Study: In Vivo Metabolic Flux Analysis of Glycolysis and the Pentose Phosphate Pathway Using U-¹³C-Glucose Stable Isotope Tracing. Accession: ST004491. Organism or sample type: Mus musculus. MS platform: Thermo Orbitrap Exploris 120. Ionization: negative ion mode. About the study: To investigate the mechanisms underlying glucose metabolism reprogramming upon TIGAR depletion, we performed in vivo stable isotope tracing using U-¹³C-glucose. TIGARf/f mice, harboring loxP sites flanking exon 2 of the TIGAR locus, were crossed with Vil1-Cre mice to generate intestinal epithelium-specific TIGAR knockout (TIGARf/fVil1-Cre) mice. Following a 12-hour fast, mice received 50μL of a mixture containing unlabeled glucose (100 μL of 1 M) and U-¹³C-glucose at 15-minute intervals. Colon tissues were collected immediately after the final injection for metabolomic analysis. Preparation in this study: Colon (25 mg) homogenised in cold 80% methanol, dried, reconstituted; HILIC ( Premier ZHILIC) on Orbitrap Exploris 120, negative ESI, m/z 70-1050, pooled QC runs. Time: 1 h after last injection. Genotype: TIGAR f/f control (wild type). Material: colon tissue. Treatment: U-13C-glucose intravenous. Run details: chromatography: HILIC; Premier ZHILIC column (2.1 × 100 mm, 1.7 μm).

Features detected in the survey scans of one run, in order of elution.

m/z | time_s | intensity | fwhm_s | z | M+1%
96.020 | 230 | 1.8e5 | 2 | - | -
243.932 | 230 | 1.7e5 | 3 | - | -
245.947 | 230 | 1.9e5 | 4 | - | -
1005.164 | 230 | 1.8e5 | 3 | 1 | 46
749.081 | 231 | 1.1e6 | 3 | 1 | 20
244.939 | 231 | 9.2e5 | 4 | 1 | 6
874.095 | 231 | 7.9e5 | 2 | 1 | 23
105.019 | 231 | 4.6e5 | 7 | - | -
154.944 | 231 | 1.8e5 | 4 | - | -
624.066 | 231 | 9.7e5 | 3 | 1 | 18
226.929 | 231 | 8.5e5 | 4 | 1 | 6
880.150 | 231 | 6.0e5 | 3 | 1 | 36
886.205 | 231 | 5.0e5 | 2 | 1 | 34
999.109 | 231 | 1.9e5 | 2 | - | -
755.135 | 231 | 7.8e5 | 3 | 1 | 22
205.922 | 231 | 3.4e5 | 4 | - | -
147.030 | 231 | 3.8e5 | 5 | - | -
761.190 | 231 | 3.5e5 | 3 | - | -
81.953 | 231 | 2.9e5 | 3 | - | -
139.043 | 231 | 2.3e5 | 5 | - | -
166.018 | 231 | 2.1e5 | 6 | - | -
125.007 | 232 | 1.4e6 | 2 | - | -
630.121 | 232 | 1.3e6 | 3 | 1 | 18
636.176 | 232 | 6.0e5 | 2 | 1 | 23
163.061 | 232 | 3.6e5 | 2 | - | -
80.965 | 232 | 2.3e5 | 2 | - | -
223.933 | 232 | 2.1e5 | 4 | - | -
1011.219 | 232 | 1.8e5 | 2 | - | -
191.020 | 232 | 1.5e6 | 2 | 1 | 14
112.052 | 232 | 1.3e6 | 2 | 1 | 7
115.004 | 232 | 1.2e6 | 2 | - | -
71.014 | 232 | 1.1e6 | 3 | - | -
380.091 | 232 | 8.2e5 | 3 | - | -
511.161 | 232 | 4.7e5 | 2 | - | -
111.009 | 232 | 4.2e5 | 3 | - | -
125.004 | 232 | 7.2e5 | 4 | - | -
229.987 | 232 | 6.0e5 | 3 | - | -
892.260 | 232 | 4.2e5 | 2 | 1 | 22
106.981 | 232 | 3.2e5 | 3 | - | -
73.029 | 232 | 2.5e5 | 4 | - | -
767.245 | 232 | 2.2e5 | 2 | - | -
255.077 | 232 | 1.7e5 | 2 | - | -
779.355 | 232 | 2.5e5 | 2 | - | -
90.045 | 232 | 1.7e5 | 4 | - | -
133.014 | 233 | 8.5e5 | 4 | - | -
209.155 | 233 | 6.3e5 | 4 | - | -
179.056 | 233 | 5.3e5 | 11 | - | -
158.939 | 233 | 4.8e5 | 4 | - | -
209.030 | 233 | 4.8e5 | 3 | - | -
75.009 | 233 | 3.3e5 | 4 | - | -
306.077 | 233 | 3.3e5 | 4 | - | -
99.009 | 233 | 2.8e5 | 6 | - | -
447.129 | 233 | 2.3e5 | 3 | - | -
136.033 | 233 | 2.2e5 | 5 | - | -
773.300 | 233 | 2.1e5 | 2 | - | -
648.285 | 233 | 2.0e5 | 1 | - | -
189.088 | 233 | 1.8e5 | 2 | - | -
134.018 | 233 | 1.8e5 | 4 | - | -
211.039 | 233 | 1.8e5 | 2 | - | -
135.030 | 233 | 1.1e6 | 5 | - | -
119.976 | 233 | 5.4e5 | 3 | - | -
72.993 | 233 | 4.7e5 | 4 | - | -
293.033 | 233 | 4.7e5 | 2 | - | -
396.019 | 233 | 4.5e5 | 1 | - | -
101.024 | 233 | 3.1e5 | 5 | - | -
433.975 | 233 | 3.0e5 | 1 | - | -
527.086 | 233 | 2.5e5 | 2 | - | -
253.144 | 233 | 2.3e5 | 4 | - | -
159.077 | 233 | 2.2e5 | 1 | - | -
558.990 | 233 | 2.1e5 | 1 | - | -
652.103 | 233 | 1.8e5 | 4 | - | -
418.001 | 233 | 8.7e5 | 1 | - | -
424.055 | 233 | 8.3e5 | 1 | - | -
466.123 | 233 | 4.3e5 | 1 | - | -
134.047 | 233 | 2.9e5 | 4 | - | -
299.087 | 233 | 2.6e5 | 2 | - | -
446.084 | 233 | 2.4e5 | 1 | - | -
272.003 | 233 | 2.3e5 | 1 | - | -
430.110 | 234 | 1.1e6 | 1 | - | -
436.165 | 234 | 6.6e5 | 1 | - | -
85.004 | 234 | 4.3e5 | 8 | - | -
298.130 | 234 | 2.5e5 | 4 | - | -
364.092 | 234 | 1.9e5 | 1 | - | -
221.030 | 234 | 1.5e6 | 1 | - | -
119.017 | 234 | 1.0e6 | 2 | - | -
265.102 | 234 | 5.9e5 | 1 | - | -
259.048 | 234 | 5.3e5 | 1 | - | -
196.994 | 234 | 4.5e5 | 1 | - | -
208.119 | 234 | 3.4e5 | 1 | - | -
235.974 | 234 | 2.7e5 | 2 | - | -
173.053 | 234 | 1.3e6 | 2 | - | -
171.047 | 234 | 6.6e5 | 1 | - | -
194.055 | 234 | 2.1e5 | 1 | - | -
370.017 | 234 | 1.4e6 | 1 | - | -
252.047 | 234 | 1.1e6 | 1 | - | -
294.068 | 234 | 1.1e6 | 1 | - | -
288.014 | 234 | 9.5e5 | 2 | - | -
583.069 | 234 | 8.3e5 | 1 | - | -
665.072 | 234 | 7.6e5 | 1 | - | -
337.060 | 234 | 7.5e5 | 2 | - | -
747.075 | 234 | 6.9e5 | 2 | - | -
950.092 | 234 | 6.7e5 | 3 | - | -
534.023 | 235 | 1.4e6 | 2 | - | -
698.029 | 235 | 1.2e6 | 2 | - | -
780.032 | 235 | 9.3e5 | 2 | - | -
826.068 | 235 | 9.1e5 | 2 | 1 | 37
868.090 | 235 | 1.1e6 | 1 | - | -
862.035 | 235 | 5.7e5 | 1 | - | -
650.013 | 235 | 4.5e5 | 1 | - | -
76.256 | 235 | 3.0e5 | 2 | - | -
291.007 | 235 | 9.9e5 | 5 | - | -
690.994 | 235 | 4.1e5 | 5 | - | -
373.010 | 235 | 9.5e5 | 4 | - | -
280.979 | 235 | 6.3e5 | 4 | - | -
920.547 | 235 | 4.5e5 | 5 | - | -
862.005 | 235 | 3.4e5 | 2 | - | -
203.082 | 236 | 1.5e6 | 3 | - | -
537.017 | 236 | 1.1e6 | 4 | - | -
70.449 | 236 | 1.0e6 | 4 | - | -
79.561 | 236 | 9.2e5 | 4 | - | -
973.528 | 236 | 5.8e5 | 4 | - | -
895.018 | 236 | 5.3e5 | 7 | - | -
850.024 | 236 | 4.5e5 | 4 | - | -
117.258 | 236 | 3.5e5 | 4 | - | -
137.759 | 236 | 3.0e5 | 4 | - | -
225.024 | 236 | 1.5e6 | 4 | - | -
455.014 | 236 | 8.4e5 | 5 | - | -
106.784 | 236 | 6.0e5 | 4 | - | -
390.034 | 236 | 5.0e5 | 4 | - | -
388.021 | 236 | 3.8e5 | 4 | - | -
97.672 | 236 | 8.5e5 | 4 | - | -
116.972 | 236 | 5.6e5 | 8 | - | -
96.757 | 236 | 3.8e5 | 2 | - | -
732.016 | 236 | 3.4e5 | 6 | - | -
158.260 | 236 | 3.0e5 | 2 | - | -
961.549 | 236 | 1.3e6 | 3 | - | -
1014.532 | 236 | 5.9e5 | 4 | - | -
76.256 | 236 | 4.3e5 | 4 | - | -
198.975 | 236 | 2.2e5 | 5 | - | -
920.046 | 237 | 1.2e6 | 3 | - | -
774.075 | 237 | 8.9e5 | 6 | - | -
891.025 | 237 | 6.4e5 | 5 | - | -
99.006 | 237 | 4.2e5 | 4 | - | -
209.004 | 237 | 4.0e5 | 4 | - | -
88.672 | 237 | 3.8e5 | 3 | - | -
447.066 | 237 | 3.1e5 | 3 | - | -
649.009 | 237 | 1.6e6 | 8 | - | -
1014.029 | 237 | 1.2e6 | 4 | - | -
619.019 | 237 | 9.7e5 | 4 | - | -
813.015 | 237 | 9.6e5 | 7 | - | -
822.006 | 237 | 5.6e5 | 7 | - | -
362.982 | 237 | 4.7e5 | 6 | - | -
606.910 | 237 | 4.1e5 | 2 | - | -
610.069 | 237 | 1.5e6 | 5 | 1 | 22
127.001 | 237 | 1.1e6 | 5 | - | -
932.026 | 237 | 8.8e5 | 4 | 2 | 65
701.022 | 237 | 7.0e5 | 6 | - | -
1043.552 | 237 | 6.8e5 | 4 | - | -
119.054 | 237 | 4.3e5 | 2 | - | -
526.988 | 237 | 4.0e5 | 4 | - | -
171.028 | 237 | 3.7e5 | 5 | - | -
692.072 | 238 | 1.3e6 | 5 | - | -
904.009 | 238 | 8.0e5 | 5 | - | -
282.057 | 238 | 7.8e5 | 5 | - | -
608.991 | 238 | 5.0e5 | 5 | - | -
470.021 | 238 | 3.6e5 | 2 | - | -
120.032 | 238 | 3.3e5 | 4 | - | -
731.012 | 238 | 1.4e6 | 8 | - | -
973.028 | 238 | 7.4e5 | 4 | - | -
986.012 | 238 | 7.0e5 | 6 | - | -
783.026 | 238 | 2.8e5 | 4 | - | -
364.060 | 238 | 1.2e6 | 5 | - | -
856.078 | 238 | 4.8e5 | 5 | - | -
977.021 | 238 | 3.0e5 | 4 | - | -
1020.083 | 238 | 2.2e5 | 2 | - | -
574.993 | 239 | 1.1e6 | 8 | - | -
492.990 | 239 | 6.4e5 | 9 | - | -
345.015 | 239 | 5.3e5 | 8 | - | -
427.019 | 239 | 4.9e5 | 4 | - | -
944.006 | 239 | 4.3e5 | 4 | - | -
554.007 | 239 | 3.3e5 | 4 | - | -
938.082 | 239 | 3.1e5 | 3 | - | -
263.012 | 239 | 2.5e5 | 4 | - | -
882.050 | 239 | 2.0e5 | 2 | - | -
74.025 | 239 | 9.1e5 | 3 | - | -
509.022 | 239 | 5.8e5 | 9 | - | -
378.104 | 239 | 4.3e5 | 2 | - | -
1026.010 | 239 | 4.2e5 | 4 | - | -
472.004 | 239 | 2.5e5 | 4 | - | -
328.984 | 239 | 2.4e5 | 4 | - | -
540.078 | 239 | 1.9e5 | 2 | - | -
862.004 | 239 | 4.9e5 | 3 | 2 | 75
179.056 | 239 | 3.2e5 | 13 | - | -
201.025 | 239 | 3.1e5 | 2 | - | -
857.081 | 239 | 2.2e5 | 1 | - | -
259.091 | 239 | 8.6e5 | 5 | - | -
485.003 | 239 | 6.8e5 | 8 | - | -
410.987 | 239 | 6.1e5 | 17 | - | -
116.072 | 239 | 2.0e5 | 3 | - | -
376.071 | 239 | 1.8e5 | 3 | - | -
